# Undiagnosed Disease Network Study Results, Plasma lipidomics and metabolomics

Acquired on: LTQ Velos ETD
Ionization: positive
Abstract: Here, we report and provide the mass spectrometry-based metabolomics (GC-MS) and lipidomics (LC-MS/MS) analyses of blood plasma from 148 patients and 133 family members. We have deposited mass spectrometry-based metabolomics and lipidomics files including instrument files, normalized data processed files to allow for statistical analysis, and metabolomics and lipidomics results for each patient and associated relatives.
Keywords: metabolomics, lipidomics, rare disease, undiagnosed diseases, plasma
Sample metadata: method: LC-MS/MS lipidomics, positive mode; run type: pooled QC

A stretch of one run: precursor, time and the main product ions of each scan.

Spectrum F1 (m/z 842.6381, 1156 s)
over 20%: 146.982 184.074 659.503 | 5 to 20%: 637.521 783.501 | up to 5%: 214.196 229.125 293.987 444.805 486.658 513.234 517.232 658.253 783.912

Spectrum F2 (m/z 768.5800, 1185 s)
over 20%: 184.025 | 5 to 20%: 185.043 527.334 709.427 | up to 5%: 186.022 480.395 481.367 526.318 528.357 585.538 587.605

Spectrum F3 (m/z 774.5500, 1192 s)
over 20%: 184.074 | 5 to 20%: 185.077 186.078 385.275 | up to 5%: 91.054 93.070 125.000 292.301 390.278

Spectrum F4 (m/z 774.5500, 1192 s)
over 20%: 184.046 390.276 | 5 to 20%: 185.063 385.293 756.607 | up to 5%: 186.050 511.456 649.630 650.605

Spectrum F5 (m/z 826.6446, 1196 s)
over 20%: 184.074 | 5 to 20%: 118.928 131.061 139.840 146.982 197.890 222.126 257.885 380.841 464.348 603.151 638.371 | up to 5%: 417.366 464.482

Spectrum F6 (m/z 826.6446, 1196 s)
over 20%: 767.497 768.678 794.770 | 5 to 20%: 184.002 462.401 464.405 545.486 553.721 643.526 765.993 790.548 791.644 796.689 808.767

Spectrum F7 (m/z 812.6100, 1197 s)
over 20%: 184.036 | 5 to 20%: 185.038 752.591 753.560 | up to 5%: 186.108 523.404 751.683 769.570

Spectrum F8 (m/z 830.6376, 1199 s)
over 20%: 771.610 | 5 to 20%: 647.516 770.732 772.682 | up to 5%: 184.057 504.320 550.350 707.332 790.728 791.629 794.702 795.724 798.602 813.102

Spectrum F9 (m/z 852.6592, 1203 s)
over 20%: 792.726 793.636 794.723 | 5 to 20%: 464.421 465.440 490.411 597.221 669.710 809.996 816.656 817.891 832.645 833.689 834.940

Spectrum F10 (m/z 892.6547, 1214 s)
over 20%: 761.633 834.657 | 5 to 20%: 760.613 | up to 5%: 490.478 550.523 833.052 833.730 835.639 874.699

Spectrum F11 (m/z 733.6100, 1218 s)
over 20%: 184.079 185.064 | 5 to 20%: 186.106 715.687 | up to 5%: 587.576 609.630

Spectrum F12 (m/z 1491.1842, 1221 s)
over 20%: 731.689 732.678 760.725 761.687 943.734 944.727 | 5 to 20%: 774.692 775.722 | up to 5%: 713.674 745.743 746.731 863.878 914.833 1433.152

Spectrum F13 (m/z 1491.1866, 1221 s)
over 20%: 731.718 760.667 943.749 | 5 to 20%: 774.712 | up to 5%: 713.666 745.846 761.346 863.880 884.745 914.734 942.482 1432.267

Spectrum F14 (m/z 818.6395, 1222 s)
over 20%: 184.084 760.784 | 5 to 20%: 759.671 | up to 5%: 478.494 504.559 578.816 635.735 676.311 677.729 690.324 758.692

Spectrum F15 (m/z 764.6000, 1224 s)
over 20%: 184.074 185.078 186.078 | 5 to 20%: 187.082 | up to 5%: 104.107 125.000 127.004 188.082

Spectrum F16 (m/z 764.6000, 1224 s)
over 20%: 184.047 185.059 186.062 637.008 | 5 to 20%: 187.069 478.347 504.395 577.623 735.583 | up to 5%: 188.013 476.945 498.328 624.009

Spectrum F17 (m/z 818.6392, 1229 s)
over 20%: 760.684 | 5 to 20%: 184.094 759.646 | up to 5%: 504.492 552.441 633.882 635.590 677.372 690.411 761.348 786.031 800.662 801.814

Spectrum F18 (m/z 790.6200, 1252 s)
over 20%: 184.074 185.077 186.078 | 5 to 20%: 187.082 | up to 5%: 125.000 127.004 188.083

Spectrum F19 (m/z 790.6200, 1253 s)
over 20%: 184.102 185.039 186.048 | 5 to 20%: 187.066 | up to 5%: 188.075 527.478

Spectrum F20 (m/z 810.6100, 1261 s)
over 20%: 184.074 | 5 to 20%: 146.982 604.541 626.523 627.526 | up to 5%: 125.000 147.986 185.078 264.269 603.538 605.545 625.519 750.516 751.519

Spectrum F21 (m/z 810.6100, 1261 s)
over 20%: 750.688 751.579 | 5 to 20%: 184.096 626.652 749.945 | up to 5%: 625.722 627.607 630.707 791.745

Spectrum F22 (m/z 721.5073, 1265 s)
over 20%: 184.114 597.739 | 5 to 20%: 185.158 186.218 280.259 479.389 482.494 575.663 661.659 664.353 694.766 703.641 | up to 5%: 557.421 580.625

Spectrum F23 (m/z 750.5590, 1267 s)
over 20%: 184.048 185.047 625.643 626.609 | 5 to 20%: 364.283 387.325 390.346 392.338 663.577 706.700 732.692 | up to 5%: 186.123 651.727 707.655

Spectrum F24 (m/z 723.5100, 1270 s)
over 20%: 184.060 598.642 599.562 625.559 663.391 664.466 705.269 706.511 723.506 | 5 to 20%: 186.119 576.539 665.404 679.605 715.365

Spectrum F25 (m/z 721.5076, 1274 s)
over 20%: 184.050 185.130 | 5 to 20%: 186.062 | up to 5%: 270.260 465.415 479.252 480.413 537.462 575.857 596.534 597.554 661.257 685.476 703.516

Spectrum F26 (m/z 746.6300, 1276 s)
over 20%: 184.083 605.663 | 5 to 20%: 185.063 603.656 604.701 728.738 | up to 5%: 186.055 505.470 727.803

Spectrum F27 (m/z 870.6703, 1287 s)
over 20%: 184.074 | 5 to 20%: 308.007 811.561 | up to 5%: 93.069 232.995 389.207 409.796 414.426 500.445 595.639 689.289 749.319 811.740 863.776

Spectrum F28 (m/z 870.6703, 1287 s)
over 20%: 812.686 | 5 to 20%: 490.442 811.669 | up to 5%: 184.115 491.492 492.388 515.390 528.426 563.722 685.613 746.812 810.628 818.577 852.729

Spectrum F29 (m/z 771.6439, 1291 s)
over 20%: 184.054 | 5 to 20%: 711.674 712.635 753.718 | up to 5%: 185.041 367.152 504.418 630.662 710.702

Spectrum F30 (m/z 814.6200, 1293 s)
over 20%: 184.040 | 5 to 20%: 185.026 771.536 | up to 5%: 186.056 367.179 525.418 528.345

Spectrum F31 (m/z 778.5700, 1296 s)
over 20%: 386.315 389.371 390.297 392.291 393.276 394.285 760.627 | 5 to 20%: 385.297 387.299 418.396 637.562 734.525 759.597 | up to 5%: 748.820

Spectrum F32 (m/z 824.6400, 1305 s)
over 20%: 184.065 185.120 764.732 765.682 | 5 to 20%: 186.149 506.409 641.671 681.900 781.658 | up to 5%: 554.545 640.674 682.638 763.796 794.565

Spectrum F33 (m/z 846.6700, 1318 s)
over 20%: 788.644 | 5 to 20%: 184.071 661.627 786.599 787.591 | up to 5%: 506.475 524.346 663.614 703.838 785.429 810.881 816.432 828.978 829.833

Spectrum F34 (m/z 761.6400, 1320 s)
over 20%: 184.050 185.041 | 5 to 20%: 186.043 742.704 743.691

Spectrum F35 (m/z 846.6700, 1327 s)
over 20%: 787.643 788.763 | 5 to 20%: 661.782 816.329 | up to 5%: 184.087 531.873 663.691 705.796 786.419 811.572 828.627 829.709 834.822 837.405

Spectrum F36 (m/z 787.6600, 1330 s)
over 20%: 184.060 185.076 | 5 to 20%: 186.027 769.823 | up to 5%: 767.827 768.824

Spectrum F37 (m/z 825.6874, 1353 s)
over 20%: 184.033 766.597 | 5 to 20%: 765.641 807.727 | up to 5%: 185.021 641.590 642.585 764.625 795.506 796.451 816.460

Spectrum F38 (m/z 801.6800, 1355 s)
over 20%: 184.065 | 5 to 20%: 185.063 782.799 783.783 | up to 5%: 186.052

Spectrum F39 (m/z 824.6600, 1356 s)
over 20%: 184.045 764.747 765.672 | 5 to 20%: 763.745 | up to 5%: 510.563 640.736 641.641 766.357 795.382

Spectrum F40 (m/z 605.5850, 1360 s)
over 20%: 299.216 346.313 570.576 588.508 | up to 5%: 300.322 345.395 569.616 586.654 589.240

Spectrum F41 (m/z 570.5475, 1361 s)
over 20%: 225.238 254.317 272.323 299.254 | 5 to 20%: 123.129 135.122 137.122 149.130 328.364 553.448 | up to 5%: 121.119 151.159 158.199 253.287

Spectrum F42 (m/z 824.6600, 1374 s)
over 20%: 184.032 764.656 | 5 to 20%: 763.647 765.653 | up to 5%: 198.067 502.420 538.498 640.626 641.628

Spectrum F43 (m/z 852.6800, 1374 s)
over 20%: 184.074 | 5 to 20%: 185.077 186.078 | up to 5%: 98.984 104.107 125.000 669.602 852.685

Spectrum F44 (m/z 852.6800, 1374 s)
over 20%: 184.079 793.636 | 5 to 20%: 185.059 186.115 792.657 | up to 5%: 565.495 668.714 669.675 809.740 822.345 843.644

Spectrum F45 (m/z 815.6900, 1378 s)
over 20%: 184.074 185.077 | 5 to 20%: 186.078 | up to 5%: 125.000 146.982 691.594 797.579

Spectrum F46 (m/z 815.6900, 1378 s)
over 20%: 184.039 185.097 797.819 | 5 to 20%: 186.052 690.743 691.755 796.774 | up to 5%: 669.701 689.732 755.720 756.816 785.871 798.769 806.474

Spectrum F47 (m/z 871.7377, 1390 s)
over 20%: 688.532 812.704 813.853 | 5 to 20%: 573.648 633.594 795.838 811.870 835.737 853.785 854.883 | up to 5%: 794.760 828.871 836.943 855.580

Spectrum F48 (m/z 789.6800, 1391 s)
over 20%: 184.078 | 5 to 20%: 185.041 770.785 771.756 | up to 5%: 186.044

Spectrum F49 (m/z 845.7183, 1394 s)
over 20%: 184.074 | 5 to 20%: 104.107 185.078 264.270 520.831 521.333 521.831 612.613 613.613 | up to 5%: 390.373 491.798 630.621 637.369 639.372

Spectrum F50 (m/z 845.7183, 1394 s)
over 20%: 630.736 631.787 816.027 827.853 836.596 837.331 | 5 to 20%: 184.023 521.558 530.222 530.885 662.498 786.587 806.811 816.862

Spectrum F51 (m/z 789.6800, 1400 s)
over 20%: 184.070 | 5 to 20%: 185.051 770.785 771.796 | up to 5%: 186.080

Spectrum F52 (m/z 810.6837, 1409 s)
over 20%: 184.074 627.590 628.598 752.593 | 5 to 20%: 146.982 185.078 626.585 751.583 | up to 5%: 125.000 264.271 283.263 311.296 503.346 606.614

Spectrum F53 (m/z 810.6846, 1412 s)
over 20%: 184.074 626.586 627.590 751.584 | 5 to 20%: 146.982 264.270 750.579 | up to 5%: 125.000 185.078 262.253 263.257 278.286 283.263 555.354

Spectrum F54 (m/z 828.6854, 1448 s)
over 20%: 184.082 | 5 to 20%: 768.761 769.743 798.479 799.466 | up to 5%: 185.111 566.536 620.766 632.690 767.813 810.044 810.875 811.733

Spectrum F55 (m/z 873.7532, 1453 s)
over 20%: 599.616 635.534 690.144 690.815 814.595 815.773 837.842 838.929 839.859 844.697 855.639 856.789 | 5 to 20%: 711.894 864.715

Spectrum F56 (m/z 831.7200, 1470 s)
over 20%: 184.053 185.060 813.859 | 5 to 20%: 186.024 | up to 5%: 771.797 772.770 812.695

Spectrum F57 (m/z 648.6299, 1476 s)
over 20%: 630.668 648.639 | 5 to 20%: 442.336 631.346 | up to 5%: 280.348 300.331 441.401 588.706 592.535 612.742 613.461 618.709

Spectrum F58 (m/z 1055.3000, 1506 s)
over 20%: 281.028 355.063 356.077 429.078 430.080 503.087 504.122 | 5 to 20%: 266.953 282.013 299.012 341.041 577.167 1037.023 1038.129

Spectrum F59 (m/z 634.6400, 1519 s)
over 20%: 264.269 265.273 266.276 283.283 | 5 to 20%: 252.270 253.273 282.280 284.286 368.390 616.639 | up to 5%: 254.276 369.393 615.629 634.646

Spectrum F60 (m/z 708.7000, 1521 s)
over 20%: 632.676 650.658 663.479 690.735 691.721 | 5 to 20%: 411.440 463.271 648.495 649.424 664.725 672.601 673.568 681.574 689.702

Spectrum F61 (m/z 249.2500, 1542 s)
over 20%: 118.105 132.110 | 5 to 20%: 231.153 | up to 5%: 160.998 189.212 191.118 203.156 207.221 213.197 221.156 232.224

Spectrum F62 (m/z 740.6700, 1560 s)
over 20%: 440.423 441.400 522.517 523.497 722.763 | 5 to 20%: 439.429 466.486 494.474 495.468 521.531 551.543 704.771 723.679 | up to 5%: 467.449

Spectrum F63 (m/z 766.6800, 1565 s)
over 20%: 466.443 467.463 468.428 469.418 492.439 493.447 520.463 521.466 548.493 549.492 576.548 577.540 749.663 | 5 to 20%: 519.433

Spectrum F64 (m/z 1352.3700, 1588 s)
over 20%: 281.000 341.003 355.017 356.100 357.083 429.029 430.032 431.160 503.235 504.248 1335.199 | 5 to 20%: 325.045 415.034 505.213

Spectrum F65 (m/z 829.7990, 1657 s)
over 20%: 523.474 570.549 | 5 to 20%: 95.085 225.222 272.297 | up to 5%: 97.101 109.101 121.103 123.118 505.825 559.789 579.991 596.700 682.768

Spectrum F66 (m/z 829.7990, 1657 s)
over 20%: 523.688 570.757 571.500 | 5 to 20%: 524.568 812.958 | up to 5%: 813.931

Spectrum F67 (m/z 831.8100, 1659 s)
over 20%: 524.583 525.582 570.676 571.668 572.646 | 5 to 20%: 523.564 549.694 575.578 603.649 813.896 814.938 | up to 5%: 501.679 529.590 577.683

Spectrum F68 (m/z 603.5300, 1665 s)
over 20%: 247.298 263.315 265.306 266.274 319.307 320.309 321.299 339.335 528.510 529.525 546.545 | 5 to 20%: 135.171 149.183 340.330

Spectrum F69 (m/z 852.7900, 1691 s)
over 20%: 551.610 552.591 553.544 577.617 578.597 579.586 | 5 to 20%: 835.881 | up to 5%: 550.617 554.250 580.485 581.478 606.591 607.630 834.938

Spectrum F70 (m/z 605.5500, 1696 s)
over 20%: 605.548 | 5 to 20%: 95.086 97.101 109.101 121.102 123.117 135.117 247.243 265.254 266.257 | up to 5%: 111.117 137.133 149.133 248.246

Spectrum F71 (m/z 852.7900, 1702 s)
over 20%: 551.568 552.580 553.562 577.596 578.594 579.582 | 5 to 20%: 550.626 580.574 581.621 835.844 | up to 5%: 549.599 606.628 607.740 834.874

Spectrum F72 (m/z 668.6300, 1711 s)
over 20%: 311.379 369.354 370.346 371.388 668.622 | 5 to 20%: 650.653 651.665 | up to 5%: 299.314 313.315 501.339 538.431 581.420 632.644 660.328

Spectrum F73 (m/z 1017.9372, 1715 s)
over 20%: 369.350 370.344 648.662 649.648 650.620 | 5 to 20%: 493.486 494.505 565.530 566.525 647.657 730.793 | up to 5%: 662.670 729.713 742.696

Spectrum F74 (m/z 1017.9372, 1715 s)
over 20%: 369.367 647.654 649.630 | 5 to 20%: 493.487 565.529 | up to 5%: 243.168 259.236 287.213 635.713 661.669 687.693 729.742 737.743 741.703

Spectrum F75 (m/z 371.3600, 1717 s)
over 20%: 161.171 162.165 190.202 204.226 216.196 234.237 243.253 244.258 245.249 258.245 259.275 260.277 274.253 288.321

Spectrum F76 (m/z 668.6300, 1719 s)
over 20%: 283.226 311.289 369.378 370.363 371.367 650.658 | 5 to 20%: 651.621 | up to 5%: 312.281 368.729 473.378 487.417 538.263 610.501 632.531

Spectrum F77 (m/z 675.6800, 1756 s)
over 20%: 305.280 306.294 307.294 | up to 5%: 369.448 370.451 371.434 524.283 657.627 658.612

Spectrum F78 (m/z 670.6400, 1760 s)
over 20%: 311.365 312.366 370.322 371.380 652.761 653.622 | 5 to 20%: 303.274 313.246 369.362 397.266 453.419 532.507 583.473 611.888

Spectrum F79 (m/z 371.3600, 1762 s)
over 20%: 162.127 176.226 190.193 204.167 216.180 234.228 243.190 244.218 245.244 258.224 259.230 260.224 274.277 288.305

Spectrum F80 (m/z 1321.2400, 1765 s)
over 20%: 854.015 898.610 947.366 1028.922 1046.199 1231.561 1261.608 1262.324 1269.813 1282.969 1285.429 1302.842 1303.992 1318.269

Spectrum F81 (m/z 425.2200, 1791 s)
over 20%: 365.157 367.112 407.337 408.402 | 5 to 20%: 237.185 281.187 295.128 322.955 337.129 365.999 379.094 383.256 389.313 406.344

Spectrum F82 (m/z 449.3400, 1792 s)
over 20%: 431.294 449.335 | 5 to 20%: 141.097 291.182 335.106 389.185 391.182 432.211 | up to 5%: 142.084 290.192 319.266 361.181 405.222 413.380

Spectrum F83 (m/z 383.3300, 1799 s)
over 20%: 383.334 | 5 to 20%: 365.283 | up to 5%: 123.046 157.201 163.163 247.237 253.061 295.171 309.246 323.196 325.244 327.057 337.308 366.212

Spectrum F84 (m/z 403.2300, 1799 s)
over 20%: 283.264 284.268 | up to 5%: 313.302 384.230 385.234

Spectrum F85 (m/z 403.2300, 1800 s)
over 20%: 283.306 284.298 329.139 | 5 to 20%: 385.331 | up to 5%: 273.248 313.349 343.155 345.232 357.167 359.216 361.262 367.341 384.354 386.278

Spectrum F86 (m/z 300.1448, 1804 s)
over 20%: 199.081 200.062 282.163 283.183 | 5 to 20%: 215.076 240.284 241.279 242.156 243.170 254.134 258.202 258.972 264.230 272.105

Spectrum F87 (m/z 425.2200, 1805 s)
over 20%: 365.208 407.326 408.392 | 5 to 20%: 237.192 267.185 281.198 293.117 295.183 337.235 351.164 367.186 379.149 383.282 389.315

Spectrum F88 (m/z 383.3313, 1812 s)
over 20%: 323.232 365.275 | 5 to 20%: 137.068 157.093 163.125 183.168 239.147 253.181 295.172 301.262 309.259 325.283 327.089 337.238

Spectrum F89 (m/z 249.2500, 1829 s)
over 20%: 118.077 132.097 | 5 to 20%: 231.151 | up to 5%: 132.903 189.112 191.008 203.127 207.124 221.130

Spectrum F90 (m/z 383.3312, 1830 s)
over 20%: 323.198 327.067 365.260 | 5 to 20%: 123.116 137.143 157.206 225.205 247.286 253.266 295.240 301.247 325.224 341.231 366.238

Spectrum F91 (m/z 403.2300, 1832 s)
over 20%: 283.283 284.294 329.187 | 5 to 20%: 385.341 | up to 5%: 273.121 313.367 328.216 343.172 345.165 357.310 359.164 361.203 367.327 386.325
